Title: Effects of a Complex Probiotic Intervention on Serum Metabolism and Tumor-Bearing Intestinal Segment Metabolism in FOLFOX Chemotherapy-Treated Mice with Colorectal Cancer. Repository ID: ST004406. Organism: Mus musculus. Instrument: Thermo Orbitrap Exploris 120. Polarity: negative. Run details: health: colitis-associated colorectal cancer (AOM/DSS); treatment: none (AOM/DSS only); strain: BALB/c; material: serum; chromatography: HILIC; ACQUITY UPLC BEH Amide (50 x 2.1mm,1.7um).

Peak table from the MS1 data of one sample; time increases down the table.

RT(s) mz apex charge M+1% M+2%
110 576.284 1.9e5 - - -
110 478.329 1.7e5 - - -
110 112.051 1.7e5 - - -
111 1073.624 1.8e6 1 53 -
111 1099.697 1.7e6 1 41 -
111 1101.711 1.7e6 1 49 -
111 273.170 1.0e6 - - -
111 612.259 8.0e5 1 32 47
111 636.303 7.9e5 1 42 -
111 662.361 6.6e5 1 36 -
111 628.232 4.7e5 - - -
111 608.355 4.5e5 - - -
111 652.278 4.1e5 - - -
111 182.012 3.7e5 - - -
111 639.278 3.5e5 - - -
111 127.948 3.3e5 - - -
111 517.255 3.1e5 - - -
111 736.334 2.6e5 - - -
111 887.682 2.6e5 - - -
111 251.095 2.0e5 - - -
111 147.029 2.0e5 - - -
111 570.366 1.9e5 - - -
111 660.347 1.6e6 1 40 -
111 638.438 1.5e6 1 36 -
111 1053.656 1.2e6 1 46 36
111 201.025 9.9e5 - - -
111 156.990 7.3e5 - - -
111 676.321 6.9e5 1 41 -
111 588.259 4.4e5 - - -
111 983.642 4.0e5 - - -
111 636.420 3.4e5 - - -
111 542.301 2.3e5 - - -
111 211.027 2.3e5 - - -
111 234.975 2.2e5 - - -
111 618.277 2.2e5 - - -
111 622.370 2.1e5 - - -
111 844.604 2.0e5 - - -
111 606.231 1.9e5 - - -
111 615.278 1.7e5 - - -
111 154.036 1.6e5 - - -
112 151.006 1.6e6 - - -
112 636.347 1.4e6 1 39 -
112 612.302 8.0e5 - - -
112 1019.607 7.6e5 1 56 29
112 155.001 6.7e5 - - -
112 226.082 6.2e5 - - -
112 576.329 5.7e5 1 42 -
112 235.973 5.0e5 - - -
112 217.061 4.0e5 - - -
112 262.059 4.0e5 - - -
112 628.278 3.9e5 - - -
112 659.511 3.8e5 - - -
112 564.329 3.7e5 1 46 -
112 161.081 3.4e5 - - -
112 613.384 3.3e5 - - -
112 590.254 3.0e5 - - -
112 928.565 3.0e5 - - -
112 172.957 2.9e5 - - -
112 604.234 2.7e5 - - -
112 624.423 2.7e5 - - -
112 286.103 2.5e5 - - -
112 1044.610 2.4e5 - - -
112 86.024 2.2e5 - - -
112 803.590 1.9e5 - - -
112 614.303 1.8e5 - - -
112 497.249 1.5e5 - - -
113 1049.683 1.5e6 1 68 -
113 112.985 8.7e5 - - -
113 409.235 7.0e5 - - -
113 652.320 6.2e5 - - -
113 1124.638 5.9e5 - - -
113 99.008 5.6e5 - - -
113 158.060 4.8e5 - - -
113 450.298 4.6e5 - - -
113 528.284 4.3e5 - - -
113 156.066 4.3e5 - - -
113 995.607 4.3e5 - - -
113 588.359 3.7e5 - - -
113 537.329 3.3e5 - - -
113 494.323 2.9e5 - - -
113 684.304 2.6e5 - - -
113 952.565 2.0e5 - - -
113 111.020 1.3e5 - - -
113 182.003 1.3e5 - - -
113 572.347 1.5e6 1 31 -
113 630.373 1.2e6 1 37 -
113 1099.636 1.1e6 1 74 -
113 708.347 7.3e5 - - -
113 303.144 5.2e5 - - -
113 97.040 4.3e5 - - -
113 598.370 4.1e5 - - -
113 599.367 3.7e5 - - -
113 88.004 3.4e5 - - -
113 1047.640 1.9e5 - - -
113 233.154 1.4e5 - - -
114 869.551 1.5e6 1 44 -
114 552.307 1.3e6 - - -
114 777.573 1.3e6 1 46 -
114 684.347 1.1e6 - - -
114 540.328 9.0e5 - - -
114 248.095 8.4e5 - - -
114 211.108 6.4e5 - - -
114 460.282 4.6e5 - - -
114 109.040 4.4e5 - - -
114 611.370 4.1e5 - - -
114 1128.671 3.9e5 - - -
114 1023.634 3.0e5 - - -
114 641.088 2.1e5 - - -
114 88.040 1.8e5 - - -
115 98.024 1.7e6 - - -
115 1081.688 1.5e6 - - -
115 594.375 1.1e6 - - -
115 664.378 7.3e5 - - -
115 123.902 6.8e5 - - -
115 680.352 5.8e5 - - -
115 288.618 4.4e5 - - -
115 588.329 4.3e5 - - -
115 612.384 3.4e5 - - -
115 1123.692 1.8e6 1 84 -
115 280.235 9.1e5 - - -
115 103.035 8.5e5 - - -
115 284.267 8.4e5 - - -
116 967.548 1.1e6 - - -
116 221.382 1.0e6 - - -
116 327.232 5.0e5 - - -
116 186.088 4.6e5 - - -
116 219.175 3.5e5 - - -
117 221.640 1.3e6 - - -
117 565.360 6.9e5 - - -
117 854.495 5.1e5 - - -
117 297.206 4.8e5 - - -
117 277.216 3.6e5 - - -
117 96.837 1.5e6 - - -
117 806.496 1.2e6 - - -
117 600.328 1.1e6 - - -
117 544.315 5.0e5 - - -
118 452.277 1.6e6 - - -
118 855.498 1.5e6 1 47 -
118 782.494 1.3e6 1 42 -
118 676.321 5.1e5 - - -
119 566.345 1.6e6 1 45 -
119 564.329 1.2e6 - - -
119 494.323 6.6e5 - - -
119 214.108 4.7e5 - - -
119 928.566 4.1e5 - - -
119 88.004 3.4e5 - - -
119 113.024 2.8e5 - - -
119 221.154 2.7e5 - - -
119 537.329 1.6e6 - - -
119 1071.659 6.8e5 1 68 -
119 138.587 6.3e5 - - -
119 136.891 5.4e5 - - -
119 73.029 4.3e5 - - -
120 1047.659 1.5e6 1 67 -
120 116.631 1.1e6 - - -
120 92.837 1.1e6 - - -
120 999.637 1.0e6 1 37 -
120 568.394 9.7e5 - - -
120 660.348 7.6e5 - - -
120 116.742 6.3e5 - - -
120 298.069 4.3e5 - - -
120 248.092 3.5e5 - - -
120 106.040 2.9e5 - - -
120 641.088 2.7e5 - - -
120 179.988 2.2e5 - - -
121 1052.643 1.4e6 1 69 -
121 652.320 1.3e6 1 29 -
121 117.055 1.1e6 - - -
121 409.234 1.0e6 - - -
121 119.034 9.6e5 - - -
121 1023.619 3.9e5 - - -
121 245.092 3.9e5 - - -
121 97.040 3.5e5 - - -
121 712.336 3.3e5 - - -
121 226.011 3.3e5 - - -
121 125.900 3.3e5 - - -
121 466.293 1.6e6 1 25 -
121 809.514 1.2e6 - - -
121 528.285 1.1e6 1 42 -
121 395.099 9.2e5 - - -
121 109.040 5.7e5 - - -
121 498.261 5.0e5 - - -
121 201.025 4.5e5 - - -
121 132.867 4.2e5 - - -
121 186.113 3.1e5 - - -
121 492.344 2.4e5 - - -
121 297.242 2.2e5 - - -
122 570.339 1.2e6 - - -
122 947.605 9.2e5 1 56 -
122 582.340 9.1e5 1 51 -
122 631.251 2.0e5 - - -
122 538.351 1.8e5 - - -
123 929.560 9.4e5 - - -
123 516.321 8.2e5 - - -
123 171.027 7.4e5 - - -
123 543.339 7.2e5 - - -
123 617.272 6.5e5 - - -
123 249.078 6.4e5 - - -
123 561.254 6.4e5 - - -
123 329.169 5.1e5 - - -
